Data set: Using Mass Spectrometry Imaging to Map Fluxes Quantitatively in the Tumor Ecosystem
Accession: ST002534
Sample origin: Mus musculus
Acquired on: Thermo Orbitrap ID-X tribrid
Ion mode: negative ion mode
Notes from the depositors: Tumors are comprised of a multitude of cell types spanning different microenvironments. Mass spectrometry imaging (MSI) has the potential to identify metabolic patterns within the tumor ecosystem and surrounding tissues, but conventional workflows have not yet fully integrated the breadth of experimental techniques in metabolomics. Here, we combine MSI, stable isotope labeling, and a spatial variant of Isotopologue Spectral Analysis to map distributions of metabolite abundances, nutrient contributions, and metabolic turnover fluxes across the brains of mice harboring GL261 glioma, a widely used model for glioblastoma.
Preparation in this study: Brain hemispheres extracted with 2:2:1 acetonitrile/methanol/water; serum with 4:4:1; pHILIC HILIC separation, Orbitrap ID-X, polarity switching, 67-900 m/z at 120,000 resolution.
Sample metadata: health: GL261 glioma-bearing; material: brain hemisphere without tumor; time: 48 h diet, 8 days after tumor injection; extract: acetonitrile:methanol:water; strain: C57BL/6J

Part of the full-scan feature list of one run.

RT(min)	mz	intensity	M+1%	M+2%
1.06	155.035	6.2e3	-	-
1.06	259.119	5.7e3	-	-
1.06	169.051	5.4e3	-	-
1.06	127.040	5.3e3	-	-
1.06	141.056	5.2e3	-	-
1.06	213.077	5.2e3	-	-
1.06	111.045	4.6e3	-	-
1.06	111.009	4.0e3	-	-
1.06	229.072	3.8e3	-	-
1.06	97.030	3.4e3	-	-
1.06	161.045	3.2e3	-	-
1.06	243.087	3.1e3	-	-
1.06	217.072	2.8e3	-	-
1.08	230.103	1.2e4	-	-
1.08	142.051	4.2e3	-	-
1.08	154.947	3.5e3	-	-
1.08	172.957	3.3e3	-	-
1.08	244.119	2.7e3	-	-
1.08	114.020	2.4e3	-	-
1.11	116.934	2.2e4	-	-
1.11	99.926	1.1e4	-	-
1.11	169.098	1.0e4	-	-
1.11	125.899	9.4e3	-	-
1.11	96.970	7.9e3	-	-
1.11	212.835	7.5e3	-	-
1.11	105.936	7.0e3	-	-
1.11	155.002	6.3e3	-	-
1.11	187.072	5.2e3	-	-
1.11	89.941	4.7e3	-	-
1.11	102.056	4.2e3	-	-
1.11	132.868	3.5e3	-	-
1.11	168.050	2.6e3	-	-
1.11	256.086	2.0e3	-	-
1.11	181.051	1.8e3	-	-
1.11	818.588	1.8e3	-	-
1.11	91.939	1.7e3	-	-
1.14	96.977	1.5e4	-	-
1.14	75.008	1.4e4	-	-
1.14	170.997	5.6e3	-	-
1.14	143.916	3.7e3	-	-
1.14	89.028	3.3e3	-	-
1.14	116.035	2.7e3	-	-
1.14	854.590	2.5e3	52	-
1.14	245.043	2.0e3	-	-
1.14	89.045	2.0e3	-	-
1.14	850.559	1.9e3	64	-
1.14	144.975	1.9e3	-	-
1.14	94.990	1.8e3	-	-
1.14	827.564	1.8e3	-	-
1.14	165.041	1.4e3	-	-
1.18	172.958	2.3e4	-	-
1.18	154.947	2.3e4	-	-
1.18	235.954	9.7e3	-	-
1.18	108.996	7.1e3	-	-
1.18	89.027	5.2e3	-	-
1.18	121.041	4.9e3	-	-
1.18	100.986	3.7e3	-	-
1.18	232.925	2.5e3	-	-
1.18	208.935	2.4e3	-	-
1.18	173.957	2.2e3	-	-
1.18	78.919	1.9e3	-	-
1.18	146.046	1.7e3	-	-
1.18	192.911	1.5e3	-	-
1.18	151.026	1.3e3	-	-
1.21	750.545	8.3e3	-	-
1.21	772.530	7.4e3	-	-
1.21	77.013	5.2e3	-	-
1.21	195.906	3.8e3	-	-
1.21	74.025	2.8e3	-	-
1.21	776.559	2.3e3	-	-
1.21	826.563	2.1e3	-	-
1.21	155.947	1.8e3	-	-
1.21	834.582	1.6e3	-	-
1.21	673.482	1.5e3	-	-
1.24	143.035	5.8e3	-	-
1.24	113.061	3.9e3	-	-
1.24	818.557	2.7e3	-	-
1.24	700.527	1.4e3	-	-
1.24	94.030	1.4e3	-	-
1.27	93.973	1.3e3	-	-
1.27	832.512	1.3e3	-	-
1.30	75.011	7.1e3	-	-
1.30	94.983	4.8e3	-	-
1.30	99.020	3.2e3	-	-
1.30	75.012	2.9e3	-	-
1.30	186.973	1.8e3	-	-
1.33	866.557	7.3e3	57	-
1.33	77.970	6.9e3	-	-
1.33	134.895	3.8e3	-	-
1.33	778.564	2.9e3	-	-
1.33	834.589	2.5e3	55	-
1.33	765.529	1.7e3	-	-
1.33	122.044	1.5e3	-	-
1.33	160.949	1.4e3	-	-
1.33	110.993	1.3e3	-	-
1.36	842.556	1.2e4	36	-
1.36	71.014	5.2e3	-	-
1.36	272.883	4.4e3	-	-
1.36	818.592	1.2e3	-	-
1.43	79.030	6.9e3	-	-
1.43	109.041	6.2e3	-	-
1.43	78.967	5.4e3	-	-
1.43	117.929	5.2e3	-	-
1.43	836.536	4.9e3	-	-
1.43	198.954	4.8e3	-	-
1.43	92.022	2.5e3	-	-
1.43	130.023	2.4e3	-	-
1.43	258.001	2.3e3	-	-
1.43	845.568	1.5e3	-	-
1.46	91.021	1.1e4	-	-
1.46	870.586	8.3e3	-	-
1.46	115.002	8.0e3	-	-
1.46	89.023	7.1e3	-	-
1.46	98.025	4.9e3	-	-
1.46	846.586	3.3e3	-	-
1.46	115.040	3.0e3	-	-
1.46	227.165	1.3e3	-	-
1.49	71.014	8.2e3	-	-
1.49	77.970	7.0e3	-	-
1.49	255.229	5.1e3	-	-
1.49	75.962	2.2e3	-	-
1.49	211.061	1.9e3	-	-
1.49	857.513	1.7e3	-	-
1.52	95.980	2.4e4	-	-
1.52	99.926	2.0e4	-	-
1.52	75.962	1.4e4	-	-
1.52	130.944	7.9e3	-	-
1.52	100.933	6.1e3	-	-
1.52	101.061	5.8e3	-	-
1.52	116.007	3.7e3	-	-
1.52	114.934	3.5e3	-	-
1.52	133.087	3.3e3	-	-
1.52	90.010	1.8e3	-	-
1.52	115.921	1.6e3	-	-
1.52	82.030	1.3e3	-	-
1.52	97.041	1.3e3	-	-
1.52	109.996	1.3e3	-	-
1.52	104.025	1.3e3	-	-
1.55	96.977	1.6e4	-	-
1.55	79.030	9.9e3	-	-
1.55	74.991	2.5e3	-	-
1.55	143.071	2.3e3	-	-
1.58	116.927	1.7e4	-	-
1.58	100.934	1.2e4	-	-
1.58	92.022	7.1e3	-	-
1.58	775.548	6.0e3	-	-
1.58	93.019	4.5e3	-	-
1.58	138.020	3.4e3	-	-
1.58	93.000	3.2e3	-	-
1.58	116.934	2.3e3	-	-
1.58	96.009	2.0e3	-	-
1.58	86.025	1.5e3	-	-
1.62	842.558	7.5e3	-	-
1.62	848.604	7.2e3	-	-
1.62	763.513	5.0e3	-	-
1.62	178.051	3.9e3	-	-
1.62	792.593	3.2e3	25	-
1.62	619.289	2.6e3	-	-
1.62	97.931	2.1e3	-	-
1.62	275.935	2.1e3	-	-
1.62	743.541	1.6e3	-	-
1.62	94.001	1.3e3	-	-
1.65	128.035	1.1e4	-	-
1.65	198.954	1.0e4	-	-
1.65	172.958	8.5e3	-	-
1.65	171.066	7.8e3	-	-
1.65	885.552	7.0e3	49	-
1.65	276.932	6.6e3	-	-
1.65	311.169	6.3e3	-	-
1.65	118.927	6.3e3	-	-
1.65	123.902	5.5e3	-	-
1.65	599.320	4.5e3	-	-
1.65	100.926	4.4e3	-	-
1.65	846.588	3.8e3	-	-
1.65	167.058	3.6e3	-	-
1.65	93.009	3.4e3	-	-
1.65	133.991	3.3e3	-	-
1.65	868.568	2.9e3	-	-
1.65	867.561	2.6e3	-	-
1.65	894.588	2.5e3	72	-
1.65	339.200	2.3e3	-	-
1.65	138.987	2.3e3	-	-
1.65	568.268	2.1e3	-	-
1.65	872.594	1.7e3	-	-
1.65	143.915	1.7e3	-	-
1.65	777.561	1.6e3	-	-
1.65	717.527	1.3e3	-	-
1.68	154.947	8.1e3	-	-
1.68	166.052	6.3e3	-	-
1.68	870.590	4.7e3	-	-
1.68	95.025	3.3e3	-	-
1.68	836.539	3.2e3	-	-
1.68	297.153	2.9e3	-	-
1.68	80.917	2.0e3	-	-
1.68	850.607	1.9e3	-	-
1.68	85.004	1.7e3	-	-
1.68	88.004	1.7e3	-	-
1.68	149.046	1.6e3	-	-
1.68	752.554	1.5e3	-	-
1.68	116.959	1.3e3	-	-
1.68	307.166	1.3e3	-	-
1.68	107.934	1.3e3	-	-
1.71	774.545	9.3e3	-	-
1.71	145.014	4.3e3	-	-
1.71	147.066	4.3e3	-	-
1.71	336.898	2.6e3	-	-
1.71	197.958	2.6e3	-	-
1.71	96.970	2.6e3	-	-
1.71	749.533	1.7e3	-	-
1.71	101.924	1.3e3	-	-
1.71	174.986	1.3e3	-	-
1.74	821.577	1.6e4	-	-
1.74	794.558	1.4e4	-	-
1.74	114.934	1.3e4	-	-
1.74	114.936	9.0e3	-	-
1.74	159.066	8.0e3	9	-
1.74	100.926	5.2e3	-	-
1.74	239.140	3.4e3	18	-
1.74	663.568	3.3e3	-	-
1.74	68.996	3.2e3	-	-
1.74	105.936	3.2e3	-	-
1.74	210.008	2.3e3	-	-
1.74	90.010	2.3e3	-	-
1.74	248.080	2.2e3	-	-
1.74	242.176	2.1e3	-	-
1.74	182.989	1.5e3	-	-
1.74	214.145	1.3e3	-	-
1.77	126.905	2.4e4	-	-
1.77	480.310	2.0e4	21	-
1.77	524.278	1.1e4	28	-
1.77	582.341	8.9e3	27	-
1.77	171.066	8.8e3	-	-
1.77	500.279	7.9e3	24	-
1.77	584.357	7.9e3	35	-
1.77	118.927	7.4e3	-	-
1.77	325.184	5.3e3	-	-
1.77	87.004	3.4e3	-	-
1.77	464.315	3.3e3	-	-
1.77	80.965	2.8e3	-	-
1.77	462.299	2.5e3	-	-
1.77	241.996	2.5e3	-	-
1.77	91.030	2.4e3	-	-
1.77	96.009	2.1e3	-	-
1.77	600.324	1.6e3	-	-
1.77	312.172	1.4e3	-	-
1.77	225.161	1.3e3	-	-
1.77	96.960	1.3e3	-	-
1.80	133.992	1.6e4	-	-
1.80	452.279	1.4e4	23	-
1.80	112.984	1.3e4	12	-
1.80	478.295	6.9e3	-	-
1.80	288.779	5.4e3	-	-
1.80	112.050	4.5e3	-	-
1.80	117.927	4.1e3	-	-
1.80	96.985	3.0e3	-	-
1.80	571.288	2.7e3	-	-
1.80	436.284	2.5e3	-	-
1.80	409.236	2.5e3	-	-
1.80	772.533	1.8e3	-	-
1.80	265.148	1.8e3	-	-
1.80	238.109	1.7e3	-	-
1.80	164.002	1.6e3	-	-
1.80	78.919	1.6e3	-	-
1.80	88.004	1.5e3	-	-
1.84	147.066	1.9e4	-	-
1.84	87.008	1.3e4	-	-
1.84	131.035	6.6e3	-	-
1.84	145.050	5.7e3	-	-
1.84	161.082	5.2e3	-	-
1.84	127.076	5.0e3	-	-
1.84	157.014	5.0e3	-	-
1.84	189.077	4.7e3	-	-
1.84	116.934	4.6e3	-	-
1.84	101.061	4.5e3	-	-
1.84	125.900	4.3e3	-	-
1.84	175.061	3.8e3	-	-
1.84	79.957	3.4e3	-	-
1.84	125.024	3.3e3	-	-
1.84	155.034	3.0e3	-	-
1.84	185.046	2.5e3	-	-
1.84	125.899	2.0e3	-	-
1.87	481.247	2.3e4	-	-
1.87	134.047	1.8e4	-	-
1.87	133.087	1.6e4	-	-
1.87	117.056	1.4e4	-	-
1.87	133.051	1.4e4	-	-
1.87	221.030	1.4e4	-	-
1.87	115.039	1.3e4	-	-
1.87	73.029	1.3e4	-	-
1.87	173.082	1.3e4	-	-
1.87	101.999	1.2e4	-	-
1.87	101.943	1.1e4	-	-
1.87	173.496	1.1e4	-	-
1.87	131.071	1.0e4	-	-
1.87	113.036	1.0e4	-	-
1.87	101.942	9.9e3	-	-
1.87	101.998	9.6e3	-	-
1.87	159.030	8.7e3	-	-
1.87	141.019	8.5e3	-	-
1.87	770.926	8.5e3	-	-
1.87	102.055	8.1e3	-	-
1.87	213.012	7.8e3	-	-
1.87	203.092	7.1e3	-	-
1.87	113.024	6.7e3	-	-
1.87	166.017	6.1e3	-	-
1.87	175.025	5.9e3	-	-
1.87	140.986	5.8e3	-	-
1.87	137.035	5.8e3	-	-
1.87	217.108	5.7e3	-	-
1.87	173.045	5.6e3	-	-
1.87	102.054	5.6e3	-	-
1.87	97.029	4.9e3	-	-
1.87	180.033	4.8e3	-	-
1.87	102.056	4.4e3	-	-
1.87	175.097	4.2e3	-	-
1.87	187.061	4.0e3	-	-
1.87	155.002	4.0e3	-	-
1.87	171.103	3.8e3	-	-
1.87	157.087	3.8e3	-	-
1.87	83.014	3.6e3	-	-
1.87	166.051	3.6e3	-	-
1.87	177.040	3.5e3	-	-
1.87	151.051	3.4e3	-	-
1.87	143.071	3.2e3	-	-
1.87	129.092	3.1e3	-	-
1.87	171.030	2.9e3	-	-
1.87	135.029	2.8e3	-	-
1.87	122.025	2.1e3	-	-
1.87	114.056	1.5e3	-	-
1.87	169.098	1.5e3	-	-
1.87	137.027	1.4e3	-	-
1.87	123.045	1.3e3	-	-
1.90	189.004	1.8e4	-	-
1.90	186.045	1.6e4	-	-
1.90	161.009	9.9e3	-	-
1.90	130.051	8.8e3	-	-
1.90	191.020	8.8e3	-	-
1.90	79.030	7.1e3	-	-
1.90	247.063	4.5e3	-	-
1.90	181.050	2.5e3	-	-
1.90	380.257	2.2e3	-	-
1.93	89.027	2.4e4	-	-
1.93	90.027	1.6e4	-	-
1.93	117.019	1.3e4	-	-
1.93	89.028	1.3e4	-	-
1.93	88.040	7.3e3	-	-
1.93	78.959	4.3e3	-	-
1.93	708.679	3.3e3	-	-
1.93	146.082	3.3e3	-	-
1.96	281.099	1.9e4	10	-
1.96	322.078	2.4e3	-	-
1.96	309.113	2.2e3	-	-
1.96	316.121	2.0e3	-	-
1.96	273.077	1.4e3	-	-
1.99	89.045	4.3e3	-	-
1.99	89.017	2.5e3	-	-
1.99	339.928	1.8e3	-	-
2.02	76.969	2.2e4	-	-
2.02	187.037	6.2e3	-	-
2.02	313.931	1.7e3	-	-
2.05	88.041	4.7e3	-	-
2.05	115.021	2.6e3	-	-
2.05	89.038	1.6e3	-	-
2.05	89.013	1.5e3	-	-
2.08	75.962	7.8e3	-	-
2.08	89.031	7.4e3	-	-
2.08	89.018	6.1e3	-	-
2.08	89.029	4.2e3	-	-
2.08	348.954	2.9e3	-	-
2.08	89.015	2.7e3	-	-
2.08	88.773	2.6e3	-	-
2.08	88.993	2.3e3	-	-
2.08	89.055	2.1e3	-	-
2.08	92.032	2.0e3	-	-
2.08	89.047	1.7e3	-	-
2.08	89.035	1.7e3	-	-
2.08	89.049	1.6e3	-	-
2.12	270.976	2.4e4	-	-
2.12	166.054	2.2e4	-	-
2.12	221.012	1.1e4	-	-
2.12	89.030	8.2e3	-	-
2.12	89.031	5.6e3	-	-
2.12	89.028	5.3e3	-	-
2.12	269.980	5.0e3	-	-
2.12	89.032	4.1e3	-	-
2.12	89.002	3.4e3	-	-
2.12	271.975	3.2e3	-	-
2.12	192.998	3.1e3	-	-
2.12	89.076	2.4e3	-	-
2.12	89.034	2.0e3	-	-
2.12	89.045	1.7e3	-	-
2.12	89.043	1.7e3	-	-
2.12	89.005	1.6e3	-	-
2.12	88.990	1.6e3	-	-
2.12	89.006	1.6e3	-	-
2.12	203.104	1.5e3	-	-
2.12	89.042	1.4e3	-	-
2.15	173.495	9.0e3	-	-
2.15	89.045	4.7e3	-	-
2.15	89.004	4.4e3	-	-
